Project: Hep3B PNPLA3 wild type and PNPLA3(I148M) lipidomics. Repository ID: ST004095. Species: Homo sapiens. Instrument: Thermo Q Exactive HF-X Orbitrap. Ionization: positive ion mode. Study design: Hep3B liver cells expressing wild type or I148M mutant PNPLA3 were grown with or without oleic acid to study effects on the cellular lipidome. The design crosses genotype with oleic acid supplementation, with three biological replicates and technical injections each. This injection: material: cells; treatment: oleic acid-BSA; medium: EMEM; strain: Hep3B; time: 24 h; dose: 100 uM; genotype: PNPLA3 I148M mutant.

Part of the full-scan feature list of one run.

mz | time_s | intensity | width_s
225.9568 | 1241 | 3.3e6 | 7
895.9228 | 1242 | 6.6e6 | 7
911.8215 | 1242 | 6.6e6 | 6
214.3794 | 1242 | 5.9e6 | 15
339.2888 | 1242 | 2.7e6 | 5
859.7710 | 1243 | 4.2e6 | 6
302.7903 | 1244 | 2.9e6 | 10
885.4595 | 1245 | 7.9e6 | 5
214.3753 | 1245 | 7.3e6 | 10
870.2471 | 1245 | 7.2e6 | 5
219.1959 | 1245 | 4.2e6 | 6
219.4529 | 1245 | 2.9e6 | 5
858.0912 | 1245 | 6.3e6 | 5
219.2021 | 1245 | 4.0e6 | 6
844.5661 | 1245 | 3.8e6 | 5
1689.4940 | 1247 | 3.9e6 | 5
855.7416 | 1248 | 8.6e6 | 6
992.8647 | 1248 | 5.6e6 | 6
523.4718 | 1248 | 4.3e6 | 5
1741.5273 | 1248 | 3.4e6 | 5
1767.5452 | 1248 | 2.8e6 | 8
549.4875 | 1249 | 8.3e6 | 7
829.7238 | 1249 | 8.2e6 | 4
932.8338 | 1249 | 4.9e6 | 11
606.5520 | 1249 | 4.7e6 | 6
601.5188 | 1249 | 4.7e6 | 7
274.2735 | 1249 | 2.4e6 | 5
1714.5130 | 1249 | 1.9e6 | 4
897.7306 | 1249 | 1.4e6 | 5
1697.5522 | 1250 | 7.6e6 | 5
575.5027 | 1250 | 6.4e6 | 7
580.5378 | 1250 | 4.4e6 | 5
1030.8807 | 1250 | 3.8e6 | 8
383.3305 | 1250 | 1.6e6 | 4
1749.5834 | 1251 | 8.2e6 | 5
1723.5687 | 1251 | 7.5e6 | 6
1839.6303 | 1251 | 6.5e6 | 6
1671.5346 | 1251 | 1.9e6 | 4
1865.6467 | 1252 | 5.3e6 | 6
911.8093 | 1252 | 2.0e6 | 7
1022.9067 | 1253 | 2.3e6 | 4
668.6162 | 1253 | 2.2e6 | 19
874.7885 | 1253 | 2.1e6 | 12
848.7703 | 1253 | 1.5e6 | 5
302.7873 | 1253 | 9.6e5 | 11
985.8188 | 1254 | 8.6e6 | 6
1918.6813 | 1254 | 5.9e6 | 4
681.5809 | 1254 | 5.8e6 | 4
1891.6612 | 1254 | 5.8e6 | 5
1036.8892 | 1254 | 4.0e6 | 6
1943.6931 | 1254 | 3.6e6 | 4
963.8364 | 1254 | 3.5e6 | 4
1917.6802 | 1254 | 2.9e6 | 4
933.7871 | 1254 | 6.7e6 | 10
1879.6634 | 1254 | 6.5e6 | 4
959.8026 | 1254 | 6.4e6 | 7
862.7850 | 1254 | 5.9e6 | 5
937.8204 | 1254 | 3.2e6 | 5
627.5346 | 1254 | 2.9e6 | 5
687.6307 | 1254 | 2.7e6 | 18
975.7757 | 1254 | 2.1e6 | 5
1011.8822 | 1254 | 1.6e6 | 12
238.7078 | 1254 | 1.4e6 | 5
1815.6249 | 1255 | 8.0e6 | 11
690.6178 | 1255 | 6.1e6 | 4
972.8558 | 1255 | 4.4e6 | 4
655.5654 | 1255 | 3.2e6 | 9
937.7623 | 1255 | 2.9e6 | 4
589.5184 | 1255 | 2.2e6 | 7
666.6575 | 1256 | 2.0e6 | 18
564.5065 | 1256 | 2.0e6 | 9
526.4309 | 1256 | 1.5e6 | 16
891.7170 | 1257 | 4.8e6 | 4
911.7443 | 1257 | 4.4e6 | 8
1769.5587 | 1257 | 4.3e6 | 4
663.4529 | 1257 | 2.8e6 | 15
684.6111 | 1257 | 2.4e6 | 15
883.0942 | 1257 | 2.2e6 | 4
614.4830 | 1257 | 1.7e6 | 20
222.9509 | 1257 | 1.6e6 | 4
222.7061 | 1257 | 1.6e6 | 6
946.8406 | 1258 | 8.0e6 | 5
1743.5434 | 1258 | 3.1e6 | 4
898.6394 | 1258 | 2.2e6 | 9
222.6998 | 1258 | 2.0e6 | 4
663.6384 | 1258 | 1.2e6 | 12
657.5926 | 1259 | 3.5e6 | 23
699.6021 | 1259 | 3.1e6 | 17
1563.4002 | 1259 | 2.8e6 | 5
600.4673 | 1259 | 1.5e6 | 9
556.4411 | 1259 | 1.1e6 | 12
920.8256 | 1260 | 8.2e6 | 5
716.6327 | 1260 | 4.3e6 | 5
885.7308 | 1260 | 4.2e6 | 5
865.9028 | 1260 | 2.4e6 | 4
857.4182 | 1260 | 2.0e6 | 5
216.1963 | 1260 | 1.5e6 | 5
216.2020 | 1260 | 1.3e6 | 4
1011.8330 | 1261 | 7.9e6 | 5
1685.5520 | 1261 | 5.1e6 | 4
665.5981 | 1261 | 4.1e6 | 21
563.5028 | 1261 | 3.8e6 | 9
1062.9040 | 1261 | 3.1e6 | 5
1027.8080 | 1261 | 2.4e6 | 6
707.5988 | 1261 | 1.8e6 | 8
872.2792 | 1261 | 1.8e6 | 5
419.3149 | 1261 | 1.6e6 | 14
993.8662 | 1261 | 1.4e6 | 4
858.4094 | 1261 | 1.3e6 | 5
947.8003 | 1261 | 1.1e6 | 6
537.4874 | 1262 | 1.8e6 | 5
895.8199 | 1262 | 1.5e6 | 8
1016.2813 | 1262 | 9.3e5 | 4
843.7400 | 1263 | 7.0e6 | 5
933.7875 | 1263 | 5.6e6 | 4
949.7614 | 1263 | 1.8e6 | 4
580.5375 | 1263 | 1.3e6 | 7
680.4797 | 1263 | 1.1e6 | 4
831.7308 | 1263 | 9.2e5 | 4
1036.8900 | 1263 | 5.2e6 | 5
723.6008 | 1263 | 4.0e6 | 10
746.6585 | 1263 | 3.8e6 | 9
1059.9117 | 1263 | 3.5e6 | 4
1002.7955 | 1263 | 3.1e6 | 4
729.6574 | 1263 | 2.3e6 | 16
1945.7002 | 1263 | 2.0e6 | 5
1943.6882 | 1263 | 2.0e6 | 4
683.6566 | 1263 | 1.8e6 | 16
859.7151 | 1263 | 1.6e6 | 4
704.6299 | 1263 | 1.5e6 | 10
964.9082 | 1263 | 1.2e6 | 6
760.5831 | 1263 | 1.0e6 | 6
994.8775 | 1264 | 4.8e6 | 4
996.8877 | 1264 | 2.9e6 | 4
718.6443 | 1264 | 2.7e6 | 19
967.8792 | 1264 | 2.0e6 | 11
384.3254 | 1264 | 1.1e6 | 6
951.7770 | 1265 | 7.3e6 | 5
1893.6768 | 1265 | 5.7e6 | 4
1867.6632 | 1266 | 7.9e6 | 4
972.8915 | 1266 | 4.9e6 | 5
971.8769 | 1266 | 4.5e6 | 7
1849.6175 | 1267 | 6.5e6 | 4
204.9648 | 1267 | 5.3e6 | 4
232.9579 | 1267 | 3.3e6 | 4
923.5838 | 1268 | 8.0e6 | 4
204.8471 | 1268 | 7.3e6 | 4
205.0701 | 1268 | 6.5e6 | 4
913.8196 | 1268 | 5.6e6 | 4
232.7071 | 1268 | 4.6e6 | 5
232.7143 | 1268 | 4.5e6 | 6
204.8532 | 1268 | 4.0e6 | 4
205.0762 | 1268 | 3.7e6 | 4
924.5730 | 1268 | 3.5e6 | 4
232.9650 | 1268 | 3.1e6 | 4
214.3758 | 1269 | 6.9e6 | 12
1870.6766 | 1269 | 5.8e6 | 7
201.9623 | 1269 | 3.8e6 | 4
1842.6523 | 1269 | 2.1e6 | 8
202.0681 | 1270 | 7.5e6 | 4
201.9565 | 1270 | 6.2e6 | 4
202.1796 | 1270 | 5.1e6 | 4
202.0739 | 1270 | 4.7e6 | 4
202.1852 | 1270 | 3.1e6 | 4
302.7882 | 1270 | 2.4e6 | 11
913.8611 | 1270 | 7.0e6 | 4
897.9147 | 1270 | 6.7e6 | 4
887.8070 | 1270 | 3.7e6 | 5
226.4545 | 1270 | 2.4e6 | 6
960.8582 | 1271 | 7.4e6 | 7
1797.5900 | 1271 | 5.0e6 | 4
226.2102 | 1271 | 3.9e6 | 6
226.2035 | 1271 | 3.7e6 | 6
302.7933 | 1271 | 2.3e6 | 13
1771.5722 | 1272 | 5.9e6 | 4
925.7631 | 1272 | 2.6e6 | 4
871.2442 | 1273 | 5.4e6 | 4
219.7061 | 1273 | 2.8e6 | 6
934.8439 | 1274 | 8.0e6 | 4
1745.5580 | 1274 | 6.1e6 | 4
886.4890 | 1274 | 5.2e6 | 4
899.7454 | 1274 | 4.3e6 | 5
219.6999 | 1274 | 3.1e6 | 5
219.9508 | 1274 | 2.1e6 | 4
641.6027 | 1275 | 1.1e6 | 6
1475.3696 | 1276 | 2.6e6 | 4
213.4524 | 1276 | 1.6e6 | 4
213.4471 | 1276 | 1.5e6 | 4
1501.3849 | 1277 | 7.7e6 | 6
1753.6140 | 1277 | 2.0e6 | 3
1779.6314 | 1277 | 1.8e6 | 5
213.1963 | 1277 | 1.7e6 | 5
1781.6360 | 1277 | 1.5e6 | 7
1315.2014 | 1278 | 7.9e6 | 4
994.8780 | 1278 | 5.1e6 | 5
873.7299 | 1278 | 4.8e6 | 4
936.8077 | 1278 | 2.5e6 | 8
1527.4004 | 1278 | 2.5e6 | 5
607.5647 | 1278 | 2.2e6 | 4
860.1289 | 1278 | 2.0e6 | 4
496.4206 | 1278 | 1.3e6 | 6
1860.7245 | 1278 | 3.5e6 | 4
1238.1605 | 1278 | 2.5e6 | 4
287.2729 | 1278 | 1.2e6 | 4
1065.9247 | 1278 | 1.1e6 | 8
537.5352 | 1278 | 9.6e5 | 11
512.4157 | 1278 | 8.1e5 | 12
1211.1394 | 1279 | 8.1e6 | 4
1289.1878 | 1279 | 6.5e6 | 7
1808.6940 | 1279 | 5.0e6 | 4
1013.8488 | 1279 | 4.4e6 | 4
1341.2184 | 1279 | 4.2e6 | 5
671.5739 | 1279 | 1.6e6 | 5
243.2105 | 1279 | 1.6e6 | 4
664.4570 | 1279 | 1.5e6 | 18
540.4467 | 1279 | 1.3e6 | 17
1029.8241 | 1279 | 1.2e6 | 4
215.1792 | 1279 | 9.7e5 | 4
968.8634 | 1280 | 6.2e6 | 7
697.5885 | 1280 | 2.5e6 | 4
313.3210 | 1280 | 2.0e6 | 17
850.7841 | 1280 | 1.7e6 | 12
680.4801 | 1280 | 1.7e6 | 5
391.2837 | 1280 | 1.5e6 | 6
257.2261 | 1280 | 1.4e6 | 4
313.1430 | 1280 | 1.2e6 | 17
1832.6669 | 1280 | 1.1e6 | 7
702.5354 | 1280 | 1.0e6 | 16
290.2687 | 1280 | 9.6e5 | 9
217.1045 | 1280 | 9.0e5 | 13
958.8123 | 1280 | 7.0e5 | 4
949.8187 | 1281 | 6.8e6 | 5
902.8175 | 1281 | 5.1e6 | 17
916.8320 | 1281 | 5.0e6 | 6
987.8329 | 1281 | 4.9e6 | 7
876.8011 | 1281 | 4.2e6 | 14
961.8180 | 1281 | 3.8e6 | 9
645.5804 | 1281 | 3.3e6 | 5
1367.2340 | 1281 | 2.7e6 | 5
383.3304 | 1281 | 2.6e6 | 5
954.8460 | 1281 | 2.5e6 | 7
1000.8908 | 1281 | 2.5e6 | 5
869.8256 | 1281 | 2.0e6 | 4
274.2737 | 1281 | 2.0e6 | 32
965.7941 | 1281 | 1.5e6 | 7
1003.8098 | 1281 | 1.4e6 | 4
1027.9115 | 1281 | 1.2e6 | 10
1884.6974 | 1281 | 1.0e6 | 9
644.4938 | 1281 | 8.8e5 | 12
1806.6511 | 1281 | 8.6e5 | 7
1910.7138 | 1281 | 7.4e5 | 8
617.5502 | 1282 | 1.3e6 | 6
888.8371 | 1282 | 1.2e6 | 4
1038.9103 | 1282 | 1.2e6 | 9
1846.6804 | 1282 | 1.2e6 | 8
1037.8514 | 1282 | 1.0e6 | 4
352.2454 | 1282 | 1.0e6 | 11
688.6343 | 1282 | 7.5e5 | 8
204.0978 | 1282 | 6.4e5 | 10
890.8166 | 1283 | 5.3e6 | 5
939.7778 | 1283 | 4.3e6 | 6
1393.2493 | 1283 | 2.0e6 | 4
570.4574 | 1283 | 2.0e6 | 251
589.5551 | 1283 | 1.3e6 | 4
1059.9133 | 1283 | 1.2e6 | 11
927.0482 | 1283 | 1.0e6 | 7
978.7950 | 1283 | 1.0e6 | 6
1857.6802 | 1283 | 9.9e5 | 7
663.6394 | 1283 | 9.8e5 | 13
672.5254 | 1283 | 6.4e5 | 11
229.9590 | 1283 | 5.9e5 | 4
723.6014 | 1284 | 6.7e6 | 13
862.8218 | 1284 | 5.8e6 | 5
974.8725 | 1284 | 5.7e6 | 5
591.5343 | 1284 | 4.3e6 | 7
1820.6663 | 1284 | 3.7e6 | 4
903.8192 | 1284 | 3.4e6 | 16
1419.2657 | 1284 | 2.3e6 | 4
1619.4646 | 1284 | 1.4e6 | 7
739.5746 | 1284 | 1.4e6 | 4
730.6601 | 1284 | 1.3e6 | 16
760.5827 | 1284 | 1.3e6 | 14
229.7079 | 1284 | 8.5e5 | 5
1005.8593 | 1284 | 8.4e5 | 11
512.3007 | 1284 | 7.8e5 | 11
645.6292 | 1284 | 7.6e5 | 8
674.6183 | 1284 | 7.4e5 | 10
1012.8374 | 1284 | 7.4e5 | 7
1011.8367 | 1284 | 7.2e5 | 7
1567.4310 | 1284 | 6.5e5 | 4
386.3411 | 1284 | 6.0e5 | 10
1051.9135 | 1284 | 5.9e5 | 6
681.5965 | 1284 | 5.6e5 | 5
619.5655 | 1285 | 8.0e6 | 6
942.8483 | 1285 | 3.3e6 | 4
1793.6470 | 1285 | 3.0e6 | 4
1593.4466 | 1285 | 1.6e6 | 4
681.4825 | 1285 | 8.9e5 | 10
1909.7094 | 1285 | 7.9e5 | 9
504.0408 | 1285 | 7.3e5 | 7
911.7487 | 1285 | 7.1e5 | 7
1055.8376 | 1285 | 6.5e5 | 6
699.6024 | 1285 | 2.8e6 | 23
1767.6337 | 1285 | 2.1e6 | 4
864.7986 | 1285 | 1.7e6 | 4
563.5392 | 1285 | 1.5e6 | 7
885.0892 | 1285 | 1.3e6 | 4
900.6819 | 1285 | 1.3e6 | 5
565.5660 | 1285 | 1.0e6 | 19
886.0755 | 1285 | 8.6e5 | 4
1090.9368 | 1285 | 7.4e5 | 4
679.6342 | 1285 | 7.0e5 | 7
996.8943 | 1286 | 6.1e6 | 8
948.8571 | 1286 | 6.0e6 | 5
1060.9257 | 1286 | 4.6e6 | 8
913.7613 | 1286 | 4.4e6 | 5
1039.8632 | 1286 | 1.8e6 | 8
893.9392 | 1286 | 1.2e6 | 4
901.6976 | 1286 | 7.2e5 | 4
223.2041 | 1286 | 6.6e5 | 5
1329.2202 | 1286 | 6.5e5 | 6
593.5498 | 1287 | 5.3e6 | 5
746.6581 | 1287 | 3.7e6 | 15
836.8054 | 1287 | 3.5e6 | 5
383.3669 | 1287 | 1.2e6 | 11
367.3356 | 1287 | 1.2e6 | 5
271.1514 | 1287 | 9.2e5 | 8
1087.9431 | 1287 | 7.4e5 | 4
265.1319 | 1287 | 5.5e5 | 9
871.7722 | 1288 | 7.4e6 | 4
565.5185 | 1288 | 2.2e6 | 9
729.6579 | 1288 | 2.0e6 | 15
1058.9093 | 1288 | 1.4e6 | 5
381.3513 | 1288 | 1.4e6 | 4
707.6054 | 1288 | 1.1e6 | 11
848.7702 | 1288 | 1.0e6 | 11
1064.9209 | 1288 | 9.5e5 | 7
1029.8249 | 1288 | 9.2e5 | 4
680.6361 | 1288 | 7.5e5 | 7
980.8641 | 1289 | 5.5e6 | 4
1291.2020 | 1289 | 4.2e6 | 4
654.6180 | 1289 | 2.1e6 | 4
1022.9094 | 1289 | 1.4e6 | 4
761.5867 | 1289 | 7.3e5 | 10
285.2423 | 1289 | 5.6e5 | 13
1381.2495 | 1290 | 4.8e6 | 4
749.6208 | 1290 | 2.3e6 | 4
732.5497 | 1290 | 8.9e5 | 6
452.3941 | 1290 | 8.7e5 | 13
950.2542 | 1291 | 4.5e6 | 5
967.6227 | 1291 | 4.4e6 | 5
968.6392 | 1291 | 3.1e6 | 5
1595.4595 | 1291 | 1.2e6 | 4
243.2105 | 1291 | 1.1e6 | 4
979.8086 | 1292 | 6.6e6 | 6
1000.9241 | 1292 | 4.5e6 | 6
1925.7366 | 1292 | 4.4e6 | 4
999.9084 | 1292 | 4.1e6 | 4
1691.4693 | 1292 | 2.2e6 | 6
989.8474 | 1292 | 2.0e6 | 14
214.3772 | 1293 | 3.2e6 | 6
959.7352 | 1293 | 2.9e6 | 4
1905.6852 | 1293 | 2.8e6 | 7
239.7149 | 1293 | 2.5e6 | 5
942.8552 | 1293 | 2.2e6 | 4
239.7223 | 1293 | 2.2e6 | 6
239.9659 | 1293 | 1.8e6 | 6
239.9729 | 1293 | 1.4e6 | 5
703.6543 | 1293 | 1.2e6 | 26
1924.7290 | 1293 | 1.1e6 | 5
717.6119 | 1293 | 1.1e6 | 4
666.6012 | 1293 | 2.3e6 | 218
941.2468 | 1293 | 2.2e6 | 8
214.3734 | 1294 | 3.4e6 | 9
1878.6768 | 1294 | 2.2e6 | 4
942.2647 | 1294 | 1.7e6 | 7
233.4623 | 1294 | 1.5e6 | 6
208.2978 | 1294 | 1.4e6 | 4
639.5813 | 1294 | 1.1e6 | 19
953.7928 | 1295 | 4.8e6 | 7
975.9121 | 1295 | 2.3e6 | 6
233.2113 | 1295 | 1.7e6 | 7
614.4830 | 1295 | 1.6e6 | 43
233.2180 | 1295 | 1.5e6 | 7
205.4071 | 1295 | 1.3e6 | 4
233.4686 | 1295 | 1.3e6 | 4
770.6808 | 1296 | 3.4e6 | 4
1852.6578 | 1296 | 2.5e6 | 4
1060.9258 | 1296 | 2.4e6 | 5
526.4310 | 1296 | 1.7e6 | 29
205.2956 | 1296 | 1.3e6 | 4
302.7937 | 1296 | 1.0e6 | 21
1826.6370 | 1297 | 2.4e6 | 4
384.3253 | 1297 | 1.5e6 | 21
644.4934 | 1297 | 9.8e5 | 9
438.3787 | 1297 | 9.2e5 | 205
687.6303 | 1298 | 3.8e6 | 25
877.8050 | 1298 | 2.1e6 | 7
226.9585 | 1298 | 1.0e6 | 4
1048.9275 | 1298 | 1.0e6 | 6
